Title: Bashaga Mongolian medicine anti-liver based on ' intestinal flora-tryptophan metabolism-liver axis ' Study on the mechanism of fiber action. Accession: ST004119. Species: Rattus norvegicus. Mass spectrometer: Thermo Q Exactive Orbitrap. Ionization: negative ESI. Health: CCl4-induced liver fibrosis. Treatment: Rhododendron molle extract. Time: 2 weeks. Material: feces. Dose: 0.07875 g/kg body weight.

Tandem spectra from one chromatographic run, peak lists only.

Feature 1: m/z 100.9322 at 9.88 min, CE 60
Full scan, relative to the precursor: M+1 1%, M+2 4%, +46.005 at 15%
99.924 (100), 100.924 (10), 100.932 (6), 100.959 (1)

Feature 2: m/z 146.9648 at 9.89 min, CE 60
61.987 (100)

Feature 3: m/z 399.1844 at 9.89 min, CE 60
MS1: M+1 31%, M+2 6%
51.471 (54), 52.676 (59), 53.136 (54), 55.846 (62), 64.165 (63), 67.768 (66), 72.281 (78), 86.388 (68), 90.865 (60), 99.924 (100), 144.276 (84), 184.451 (70), 236.655 (75)

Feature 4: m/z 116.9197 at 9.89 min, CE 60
99.924 (100), 100.924 (14)

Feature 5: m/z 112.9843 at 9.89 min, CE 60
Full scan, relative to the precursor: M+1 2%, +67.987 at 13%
97.930 (100)

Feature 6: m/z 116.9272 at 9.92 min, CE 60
99.924 (100), 100.924 (14), 116.927 (12)

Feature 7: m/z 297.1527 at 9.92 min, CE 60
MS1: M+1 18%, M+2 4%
76.072 (4), 79.956 (31), 119.049 (64), 170.003 (5), 183.011 (100)

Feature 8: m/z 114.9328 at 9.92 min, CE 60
97.930 (7), 99.924 (100)

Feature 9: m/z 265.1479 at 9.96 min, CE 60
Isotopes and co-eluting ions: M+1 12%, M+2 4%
79.956 (22), 95.951 (5), 96.959 (100)

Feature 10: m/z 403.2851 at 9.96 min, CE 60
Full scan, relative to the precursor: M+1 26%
121.064 (40), 136.052 (11), 149.060 (100), 249.135 (7), 260.835 (6), 399.870 (8)

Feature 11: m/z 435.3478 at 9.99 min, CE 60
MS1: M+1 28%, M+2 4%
54.320 (36), 71.367 (40), 72.140 (36), 78.672 (40), 81.033 (100), 115.349 (41), 356.470 (48)

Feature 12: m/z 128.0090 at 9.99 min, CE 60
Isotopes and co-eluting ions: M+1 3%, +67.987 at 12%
51.965 (16), 74.732 (17), 75.690 (16), 92.342 (100), 94.923 (20)

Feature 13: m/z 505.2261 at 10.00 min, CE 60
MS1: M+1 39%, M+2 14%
99.924 (100), 100.925 (11), 115.919 (11), 116.927 (84), 123.043 (6), 142.974 (7), 356.040 (7)

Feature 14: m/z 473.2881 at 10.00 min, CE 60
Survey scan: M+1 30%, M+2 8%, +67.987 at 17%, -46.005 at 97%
81.033 (21), 122.036 (100), 135.045 (24), 169.147 (19), 197.084 (18), 320.006 (19), 378.897 (24)

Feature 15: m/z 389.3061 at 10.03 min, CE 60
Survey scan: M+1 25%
51.051 (78), 63.933 (71), 81.033 (100), 143.910 (85), 144.921 (81), 347.326 (90)

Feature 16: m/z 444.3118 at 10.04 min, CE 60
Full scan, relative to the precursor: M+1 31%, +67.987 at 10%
50.061 (88), 210.117 (100), 255.920 (92), 275.337 (92), 292.973 (98)

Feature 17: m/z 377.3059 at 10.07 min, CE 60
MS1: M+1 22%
81.033 (84), 115.853 (64), 143.096 (69), 168.088 (75), 256.801 (100), 337.013 (78), 354.131 (74)

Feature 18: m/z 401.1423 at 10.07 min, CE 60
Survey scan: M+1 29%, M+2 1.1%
99.924 (100), 100.925 (5), 100.932 (6), 115.919 (6), 116.927 (36), 225.105 (4)

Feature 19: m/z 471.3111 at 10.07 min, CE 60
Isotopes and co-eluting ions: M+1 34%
57.008 (53), 66.895 (51), 99.924 (77), 107.049 (79), 109.065 (100), 257.920 (69), 290.335 (71)

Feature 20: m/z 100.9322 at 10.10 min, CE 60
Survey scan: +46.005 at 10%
99.924 (100), 100.925 (9), 100.932 (7), 100.960 (1)

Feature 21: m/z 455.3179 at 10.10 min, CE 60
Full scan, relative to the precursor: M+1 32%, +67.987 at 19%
94.931 (52), 99.924 (100), 177.181 (67), 182.945 (67), 248.978 (57), 392.215 (70)

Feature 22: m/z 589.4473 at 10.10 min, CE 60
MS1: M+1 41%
127.849 (85), 227.897 (78), 442.891 (76), 521.408 (100)

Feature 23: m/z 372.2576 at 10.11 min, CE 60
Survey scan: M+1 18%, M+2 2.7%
51.983 (48), 77.111 (58), 99.924 (100), 184.056 (63), 290.837 (66), 351.044 (74)

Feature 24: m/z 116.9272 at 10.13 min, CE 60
99.924 (100), 100.924 (15), 116.927 (11)

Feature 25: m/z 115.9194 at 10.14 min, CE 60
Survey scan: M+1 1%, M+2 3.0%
99.924 (100), 100.924 (5), 115.919 (9)

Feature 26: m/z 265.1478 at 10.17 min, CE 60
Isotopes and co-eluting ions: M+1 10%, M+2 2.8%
79.956 (22), 95.951 (6), 96.959 (100)

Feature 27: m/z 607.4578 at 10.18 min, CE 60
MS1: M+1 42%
57.776 (71), 68.982 (72), 92.344 (96), 96.630 (74), 176.725 (79), 213.285 (85), 341.012 (100), 533.550 (89)

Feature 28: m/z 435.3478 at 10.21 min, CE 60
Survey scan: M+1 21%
50.981 (67), 51.863 (69), 56.788 (71), 68.579 (80), 71.198 (87), 76.125 (79), 112.691 (68), 114.896 (85), 117.073 (100)

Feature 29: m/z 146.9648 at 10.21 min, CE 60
61.987 (100)

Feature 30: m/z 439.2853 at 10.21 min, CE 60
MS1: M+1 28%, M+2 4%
61.987 (13), 78.957 (28), 99.924 (20), 115.919 (24), 121.064 (52), 149.060 (100), 286.275 (12)

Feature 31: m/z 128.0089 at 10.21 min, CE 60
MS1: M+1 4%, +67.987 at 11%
62.160 (36), 92.340 (100), 92.345 (82), 99.952 (40)

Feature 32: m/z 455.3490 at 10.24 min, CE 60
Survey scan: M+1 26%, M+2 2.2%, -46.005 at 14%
87.055 (100), 140.927 (24), 143.081 (29), 185.021 (21), 273.837 (30), 316.290 (26), 413.382 (24), 420.251 (26)

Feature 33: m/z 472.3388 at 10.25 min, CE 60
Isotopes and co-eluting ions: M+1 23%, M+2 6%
61.987 (100)

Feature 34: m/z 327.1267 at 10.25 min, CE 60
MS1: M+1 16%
99.924 (100), 115.919 (17), 116.927 (96), 199.792 (4)

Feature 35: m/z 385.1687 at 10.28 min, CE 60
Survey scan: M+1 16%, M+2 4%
74.906 (6), 77.896 (5), 99.924 (89), 107.872 (6), 115.919 (9), 116.927 (100), 117.928 (8), 163.944 (6), 364.897 (6)

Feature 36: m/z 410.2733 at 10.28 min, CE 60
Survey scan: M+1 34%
61.987 (47), 94.038 (48), 99.924 (95), 115.919 (54), 116.927 (100)

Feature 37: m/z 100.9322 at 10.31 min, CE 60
99.924 (100), 100.925 (9), 100.932 (7), 100.960 (1)

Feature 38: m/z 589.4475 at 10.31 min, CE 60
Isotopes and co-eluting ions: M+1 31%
51.503 (20), 59.472 (22), 61.225 (24), 92.340 (100), 92.346 (36), 93.915 (32), 124.605 (24), 146.661 (27), 195.544 (34), 266.429 (28), 359.378 (23)

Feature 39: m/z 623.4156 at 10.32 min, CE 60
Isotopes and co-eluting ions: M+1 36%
61.987 (54), 99.924 (65), 121.088 (57), 147.945 (49), 149.058 (100), 163.075 (71), 239.233 (57), 285.725 (50), 336.028 (52), 354.757 (53), 385.873 (61), 530.529 (70), 542.988 (67)

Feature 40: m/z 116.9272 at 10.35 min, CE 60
99.924 (100), 100.924 (15), 116.927 (11)

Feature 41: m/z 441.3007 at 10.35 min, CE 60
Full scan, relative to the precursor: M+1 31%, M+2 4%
55.017 (6), 99.924 (6), 121.064 (49), 136.052 (21), 149.060 (100), 262.889 (5), 441.301 (8)

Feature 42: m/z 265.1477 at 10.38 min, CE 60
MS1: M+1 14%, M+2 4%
61.987 (6), 79.956 (21), 95.951 (5), 96.959 (100)

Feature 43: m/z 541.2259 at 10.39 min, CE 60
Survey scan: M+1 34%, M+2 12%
99.924 (100), 100.925 (6), 115.919 (21), 116.927 (26), 172.081 (5), 261.974 (5), 291.353 (6), 292.082 (5)

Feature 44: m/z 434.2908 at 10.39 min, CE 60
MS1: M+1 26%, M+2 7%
107.036 (26), 108.044 (100)

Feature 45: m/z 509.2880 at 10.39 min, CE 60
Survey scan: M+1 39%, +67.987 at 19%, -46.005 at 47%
54.771 (22), 60.418 (21), 60.773 (21), 64.648 (26), 76.162 (22), 76.704 (24), 92.341 (100), 92.346 (22), 149.060 (41), 159.434 (22), 340.240 (26)

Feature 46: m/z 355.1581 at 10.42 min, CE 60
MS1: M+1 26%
61.987 (5), 99.924 (100), 115.919 (9), 116.927 (48), 158.098 (5)

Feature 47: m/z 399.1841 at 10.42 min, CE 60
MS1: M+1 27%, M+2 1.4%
83.892 (73), 99.924 (100), 116.928 (99), 302.172 (73)

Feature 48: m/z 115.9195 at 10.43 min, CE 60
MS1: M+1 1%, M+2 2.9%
99.924 (100), 100.924 (5), 115.919 (15)

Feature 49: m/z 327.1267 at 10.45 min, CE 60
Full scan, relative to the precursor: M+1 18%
99.924 (89), 115.919 (15), 116.927 (100)

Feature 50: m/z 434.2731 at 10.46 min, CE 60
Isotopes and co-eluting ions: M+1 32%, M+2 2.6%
67.905 (14), 99.924 (19), 108.044 (100), 237.287 (16), 346.816 (17), 385.936 (16)

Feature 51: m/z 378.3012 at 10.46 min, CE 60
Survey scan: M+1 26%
56.971 (25), 99.924 (34), 110.135 (28), 115.919 (30), 116.070 (100), 116.927 (29), 199.152 (33)
